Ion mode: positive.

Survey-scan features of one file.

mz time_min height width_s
664.670 16.36 3.3e1 9
540.542 16.36 3.3e1 3
642.594 16.36 2.4e1 6
750.742 16.36 1.8e1 3
102.129 16.37 3.9e1 9
619.602 16.37 3.6e1 6
574.525 16.37 2.8e1 9
413.265 16.37 2.1e1 6
149.023 16.37 1.2e1 5
495.462 16.37 1.1e1 6
100.013 16.37 1.0e1 6
660.642 16.38 3.2e1 7
559.485 16.38 1.7e1 4
558.505 16.38 1.6e1 3
714.679 16.38 1.2e1 5
113.016 16.38 1.2e1 4
632.610 16.39 4.5e1 15
633.606 16.39 3.1e1 4
638.210 16.39 2.9e1 11
629.572 16.39 2.8e1 3
686.635 16.39 2.5e1 4
506.465 16.39 2.2e1 4
732.693 16.39 1.8e1 6
105.958 16.39 1.3e1 7
742.702 16.39 1.3e1 3
531.479 16.39 1.1e1 5
604.583 16.40 5.7e1 5
582.588 16.40 4.8e1 2
648.638 16.40 4.8e1 5
553.555 16.40 2.9e1 6
679.636 16.40 2.3e1 5
700.649 16.40 2.0e1 4
627.564 16.40 1.6e1 5
721.381 16.40 5.4e1 3
722.392 16.40 4.6e1 3
565.543 16.40 3.5e1 18
560.508 16.40 3.0e1 5
561.512 16.40 2.3e1 6
684.639 16.40 2.1e1 8
141.001 16.40 1.8e1 8
584.606 16.40 1.4e1 6
532.498 16.40 1.4e1 5
577.546 16.41 2.7e1 4
738.695 16.41 1.9e1 8
710.670 16.41 1.9e1 4
338.341 16.42 6.2e1 9
632.601 16.42 4.6e1 5
616.573 16.42 3.9e1 11
595.596 16.42 3.1e1 15
539.535 16.42 2.7e1 7
522.487 16.42 2.4e1 6
337.330 16.42 2.1e1 4
100.508 16.42 2.1e1 7
624.209 16.42 1.6e1 7
102.094 16.42 1.6e1 3
580.584 16.43 6.0e1 6
704.681 16.43 2.7e1 3
111.520 16.43 1.3e1 13
554.551 16.44 3.9e1 5
646.624 16.44 3.4e1 7
690.689 16.44 3.0e1 5
613.193 16.44 2.4e1 4
706.697 16.44 2.1e1 5
723.694 16.44 1.3e1 3
552.543 16.45 4.0e1 6
568.583 16.45 3.9e1 4
526.531 16.45 3.4e1 8
574.537 16.45 3.3e1 4
638.643 16.46 3.3e1 9
673.651 16.46 2.3e1 3
413.265 16.46 1.8e1 4
365.106 16.46 1.5e1 9
758.635 16.46 1.0e1 4
596.606 16.46 4.2e1 10
576.555 16.46 3.4e1 2
672.639 16.46 2.9e1 3
493.451 16.46 1.3e1 5
744.582 16.46 1.3e1 5
610.615 16.47 3.9e1 7
648.627 16.47 3.9e1 9
588.542 16.47 3.4e1 6
182.192 16.47 3.2e1 27
524.524 16.47 3.2e1 15
567.550 16.47 3.2e1 3
674.645 16.47 3.1e1 4
746.705 16.47 1.5e1 4
102.074 16.47 1.5e1 6
215.130 16.47 1.4e1 5
310.308 16.47 1.0e1 6
568.570 16.48 3.8e1 5
644.605 16.48 3.2e1 17
553.544 16.48 2.9e1 4
186.987 16.48 1.4e1 4
562.529 16.49 3.8e1 8
406.331 16.49 2.5e1 8
539.528 16.49 2.3e1 12
520.486 16.49 1.9e1 3
500.511 16.49 1.1e1 4
606.585 16.50 5.2e1 3
538.530 16.50 3.9e1 7
510.504 16.50 2.6e1 5
466.434 16.50 1.6e1 5
622.618 16.51 5.8e1 4
608.600 16.51 4.9e1 9
646.620 16.51 3.7e1 4
540.548 16.51 3.6e1 4
652.664 16.51 3.5e1 8
661.633 16.51 2.8e1 7
560.520 16.51 2.4e1 6
647.614 16.51 2.1e1 3
564.547 16.51 4.4e1 15
619.592 16.51 3.3e1 7
627.581 16.51 1.8e1 3
494.476 16.51 1.3e1 6
454.437 16.51 1.0e1 7
612.546 16.52 3.5e1 6
563.534 16.52 2.5e1 5
250.181 16.52 1.8e1 3
149.027 16.52 1.5e1 5
339.353 16.52 1.5e1 4
518.473 16.52 1.3e1 4
491.452 16.52 1.1e1 5
594.591 16.53 5.7e1 13
578.569 16.53 5.5e1 4
618.604 16.53 4.2e1 6
103.960 16.53 3.3e1 15
602.562 16.53 3.0e1 4
569.569 16.53 2.6e1 6
559.487 16.53 2.3e1 8
689.669 16.53 2.0e1 5
535.503 16.53 1.9e1 5
573.506 16.53 1.7e1 8
140.998 16.53 1.5e1 5
215.125 16.53 1.3e1 4
580.576 16.54 5.8e1 6
582.582 16.54 4.5e1 5
678.684 16.54 3.4e1 7
548.515 16.54 3.2e1 6
139.992 16.54 2.3e1 5
556.574 16.54 2.1e1 5
607.599 16.55 4.3e1 4
579.564 16.55 3.2e1 6
639.658 16.55 1.7e1 4
508.468 16.55 1.6e1 7
927.242 16.55 1.4e1 4
170.099 16.55 1.0e1 5
583.610 16.56 1.7e1 3
555.577 16.56 1.5e1 5
102.131 16.57 4.3e1 10
660.626 16.57 3.2e1 4
718.699 16.57 2.4e1 8
112.016 16.57 2.3e1 4
184.989 16.57 2.1e1 7
655.586 16.57 1.8e1 6
698.633 16.57 1.7e1 3
647.620 16.57 3.0e1 6
673.612 16.57 2.9e1 3
616.578 16.57 2.9e1 9
674.657 16.57 2.4e1 4
569.578 16.57 2.1e1 3
726.680 16.57 1.4e1 5
789.732 16.57 1.0e1 6
536.516 16.58 3.7e1 15
540.540 16.58 3.5e1 6
538.528 16.58 3.3e1 9
593.581 16.58 3.2e1 4
589.538 16.58 2.8e1 4
640.617 16.58 2.3e1 5
744.695 16.58 2.0e1 8
586.527 16.58 1.8e1 6
572.504 16.58 1.7e1 4
139.986 16.58 1.6e1 7
927.225 16.58 1.1e1 5
338.348 16.59 4.5e1 5
664.669 16.59 3.3e1 7
567.557 16.59 3.2e1 4
635.610 16.59 3.1e1 3
670.635 16.59 2.2e1 5
587.533 16.59 2.0e1 8
552.549 16.60 5.3e1 6
273.174 16.60 3.4e1 3
579.556 16.60 3.2e1 9
672.636 16.60 3.1e1 3
112.019 16.60 2.3e1 10
535.485 16.60 2.0e1 8
534.501 16.60 1.7e1 7
105.958 16.60 1.5e1 3
607.592 16.61 3.8e1 5
522.504 16.61 2.6e1 7
542.564 16.61 2.2e1 3
537.504 16.61 1.6e1 3
699.627 16.61 1.3e1 4
529.423 16.61 1.1e1 3
623.601 16.62 3.6e1 5
589.547 16.62 2.6e1 6
639.545 16.62 1.4e1 5
504.441 16.62 1.1e1 4
620.611 16.62 4.8e1 9
636.643 16.62 3.7e1 3
588.543 16.62 3.0e1 5
663.658 16.62 2.6e1 6
526.529 16.62 2.6e1 8
659.622 16.62 2.1e1 8
716.690 16.62 1.8e1 5
649.643 16.63 2.6e1 7
675.642 16.63 2.4e1 3
481.431 16.63 1.4e1 4
124.090 16.63 1.3e1 8
141.964 16.63 1.2e1 8
566.560 16.64 5.1e1 6
146.986 16.64 3.8e1 8
600.558 16.64 2.2e1 3
549.516 16.64 2.0e1 3
143.965 16.64 1.4e1 4
579.573 16.65 2.3e1 5
436.346 16.66 5.9e1 6
167.034 16.66 5.5e1 5
653.663 16.67 1.5e1 5
712.655 16.67 1.3e1 6
315.183 16.67 9.2e0 5
610.626 16.68 4.0e1 8
646.610 16.68 3.9e1 4
338.343 16.68 3.7e1 7
646.628 16.68 3.2e1 4
624.630 16.68 3.0e1 3
102.092 16.68 2.0e1 5
671.610 16.68 1.9e1 4
265.967 16.68 1.0e1 5
575.530 16.69 2.2e1 4
105.957 16.69 1.4e1 7
578.564 16.70 4.1e1 8
647.616 16.70 3.5e1 5
661.632 16.70 2.6e1 6
217.108 16.70 1.8e1 8
677.667 16.70 1.8e1 10
129.993 16.70 1.8e1 13
561.510 16.70 1.7e1 5
653.563 16.70 1.7e1 6
338.348 16.71 4.1e1 7
630.599 16.71 3.1e1 7
668.638 16.71 2.5e1 7
588.534 16.71 2.3e1 6
657.601 16.71 2.1e1 5
670.609 16.71 2.0e1 2
508.482 16.71 1.6e1 4
523.501 16.71 1.4e1 5
511.496 16.71 1.3e1 7
102.088 16.71 1.3e1 4
591.555 16.72 2.5e1 5
652.673 16.72 2.5e1 6
684.630 16.72 1.9e1 8
686.666 16.72 1.9e1 4
171.154 16.72 1.3e1 10
602.566 16.73 2.9e1 16
589.534 16.73 2.4e1 4
747.700 16.73 1.6e1 5
505.447 16.73 1.4e1 7
259.160 16.73 1.1e1 4
530.468 16.73 1.0e1 3
632.602 16.73 5.8e1 6
608.610 16.73 4.9e1 12
636.630 16.73 4.5e1 8
619.587 16.73 2.8e1 4
635.626 16.73 2.6e1 4
704.675 16.73 2.4e1 4
656.609 16.73 1.9e1 5
613.551 16.73 1.8e1 4
506.479 16.73 1.6e1 5
500.524 16.73 9.9e0 4
660.633 16.74 3.7e1 20
595.586 16.74 3.2e1 8
702.667 16.74 2.8e1 3
592.574 16.75 5.1e1 12
665.666 16.75 2.8e1 4
637.624 16.75 2.5e1 4
708.678 16.75 2.4e1 4
583.594 16.75 2.1e1 10
512.514 16.76 2.2e1 4
734.697 16.76 2.1e1 4
714.670 16.76 1.7e1 4
508.472 16.76 1.4e1 5
650.639 16.77 4.5e1 3
662.664 16.78 3.6e1 3
644.606 16.78 2.5e1 4
534.491 16.78 2.4e1 7
498.501 16.78 1.5e1 4
536.171 16.79 5.8e1 6
607.593 16.79 3.7e1 4
371.306 16.79 1.8e1 6
674.653 16.79 3.2e1 7
560.512 16.79 2.6e1 8
584.521 16.79 2.0e1 5
546.491 16.79 1.9e1 4
139.990 16.79 1.0e1 8
542.546 16.80 2.6e1 5
589.551 16.80 2.4e1 4
643.587 16.80 2.1e1 4
687.649 16.80 1.4e1 8
747.685 16.80 1.2e1 5
622.619 16.81 4.9e1 4
564.537 16.81 4.5e1 6
646.622 16.81 3.9e1 6
623.637 16.81 2.9e1 6
586.523 16.81 1.9e1 3
541.146 16.81 1.4e1 2
339.355 16.81 1.0e1 6
582.591 16.82 4.3e1 3
664.658 16.82 3.8e1 5
647.618 16.82 3.2e1 7
637.636 16.82 2.7e1 9
494.468 16.82 1.8e1 6
618.583 16.83 4.3e1 9
661.649 16.83 2.5e1 6
631.599 16.83 2.4e1 7
526.418 16.83 1.1e1 5
536.520 16.84 3.4e1 13
149.025 16.84 3.3e1 9
672.636 16.84 3.0e1 5
570.475 16.84 2.3e1 4
702.678 16.84 2.2e1 3
587.520 16.84 1.8e1 4
736.703 16.84 1.6e1 6
301.152 16.84 1.6e1 3
580.583 16.84 5.2e1 12
574.531 16.84 2.7e1 4
149.029 16.84 2.5e1 9
615.545 16.84 2.4e1 6
541.549 16.84 1.6e1 7
520.460 16.84 1.4e1 5
517.429 16.84 1.1e1 3
620.604 16.85 4.8e1 10
579.552 16.85 3.5e1 4
600.552 16.85 2.1e1 5
730.708 16.85 1.5e1 4
678.670 16.86 2.7e1 5
526.526 16.86 2.6e1 5
399.305 16.86 2.3e1 5
733.705 16.86 1.1e1 3
590.561 16.87 4.8e1 18
604.579 16.87 4.7e1 5
568.578 16.87 4.6e1 7
605.577 16.87 3.7e1 5
537.521 16.87 2.9e1 6
589.537 16.87 2.3e1 2
597.609 16.87 1.8e1 4
541.549 16.87 1.6e1 7
554.553 16.88 4.0e1 4
666.662 16.88 3.9e1 3
576.545 16.88 3.8e1 13
595.594 16.88 3.8e1 6
562.531 16.88 3.0e1 15
414.268 16.88 2.3e1 4
700.656 16.88 2.3e1 3
684.647 16.88 1.9e1 5
514.529 16.88 1.1e1 5
578.558 16.89 5.0e1 12
648.632 16.89 4.8e1 6
624.628 16.89 4.1e1 13
567.547 16.89 3.0e1 6
692.680 16.89 2.9e1 5
629.562 16.89 1.8e1 3
594.588 16.90 5.3e1 9
606.588 16.90 5.2e1 9
632.606 16.90 4.6e1 13
659.624 16.90 2.8e1 7
642.576 16.90 2.8e1 4
524.521 16.90 2.5e1 7
721.733 16.90 1.1e1 6
507.461 16.90 1.1e1 9
607.585 16.90 4.3e1 4
617.577 16.90 3.0e1 8
583.593 16.90 2.1e1 5
720.654 16.90 2.1e1 3
610.613 16.91 4.2e1 9
146.985 16.91 3.3e1 10
690.673 16.91 3.3e1 4
615.561 16.91 2.7e1 7
672.632 16.91 2.7e1 7
522.506 16.91 2.3e1 6
549.505 16.91 2.2e1 3
671.622 16.91 2.1e1 4
129.989 16.91 1.5e1 8
466.404 16.91 1.2e1 3
596.596 16.92 4.3e1 6
614.545 16.92 3.3e1 7
146.981 16.92 2.9e1 5
647.627 16.92 2.6e1 6
560.502 16.92 2.1e1 5
716.681 16.92 1.9e1 9
566.562 16.93 5.3e1 15
618.598 16.93 4.8e1 6
588.550 16.93 3.5e1 10
579.568 16.93 3.4e1 6
520.475 16.93 2.5e1 4
656.609 16.93 2.4e1 5
673.634 16.93 2.3e1 7
683.616 16.93 1.3e1 4
470.467 16.93 1.1e1 4
650.657 16.94 3.4e1 3
508.495 16.94 2.6e1 6
